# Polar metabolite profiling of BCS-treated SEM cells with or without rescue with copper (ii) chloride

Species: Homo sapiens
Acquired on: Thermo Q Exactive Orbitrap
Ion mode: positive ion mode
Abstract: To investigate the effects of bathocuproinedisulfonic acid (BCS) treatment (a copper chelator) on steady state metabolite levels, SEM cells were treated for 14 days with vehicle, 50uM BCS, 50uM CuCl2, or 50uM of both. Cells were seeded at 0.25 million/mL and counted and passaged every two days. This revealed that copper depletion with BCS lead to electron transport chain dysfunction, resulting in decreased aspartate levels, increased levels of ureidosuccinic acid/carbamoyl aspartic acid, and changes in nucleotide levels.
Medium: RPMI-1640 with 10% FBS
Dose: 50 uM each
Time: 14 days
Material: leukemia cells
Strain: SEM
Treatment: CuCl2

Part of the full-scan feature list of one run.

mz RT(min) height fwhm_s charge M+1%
398.975 5.81 2.6e6 7 1 15
353.115 5.81 2.3e6 9 1 15
204.123 5.83 2.4e6 17 1 9
144.982 5.83 1.4e6 217 - -
364.988 5.86 4.7e6 93 1 15
114.091 5.86 1.4e6 96 - -
367.004 5.86 1.4e6 19 1 19
158.117 5.86 9.3e5 18 - -
351.009 5.88 5.6e6 103 1 20
197.044 5.88 1.3e6 22 1 9
215.055 5.91 7.4e6 37 1 10
203.055 5.91 1.1e6 40 - -
118.086 5.93 7.6e7 16 1 0
86.096 5.93 8.8e6 7 - -
168.011 5.93 7.7e6 35 - -
119.090 5.93 4.3e6 16 1 3
335.015 5.93 1.8e6 37 - -
336.023 5.93 1.3e6 121 - -
319.019 5.93 1.1e6 76 1 18
337.030 5.96 9.4e6 88 1 15
102.128 5.96 1.5e6 87 - -
213.098 5.96 9.7e5 53 - -
176.139 5.96 9.5e5 15 - -
139.119 5.98 3.2e7 9 - -
92.110 5.98 8.2e6 9 - -
149.023 5.98 3.1e6 45 - -
418.960 6.01 1.0e7 35 - -
420.954 6.03 9.1e5 35 - -
132.102 6.05 4.1e7 19 1 7
139.119 6.05 3.8e7 12 1 0
86.096 6.05 1.3e7 12 1 5
92.110 6.05 9.7e6 12 - -
419.963 6.08 1.5e6 35 - -
138.116 6.08 1.2e6 19 - -
346.148 6.08 9.4e5 22 1 17
814.928 6.13 4.8e6 40 1 36
90.055 6.13 1.0e6 28 - -
434.933 6.25 2.7e6 44 1 17
114.091 6.25 1.7e6 81 - -
120.065 6.25 9.4e5 38 - -
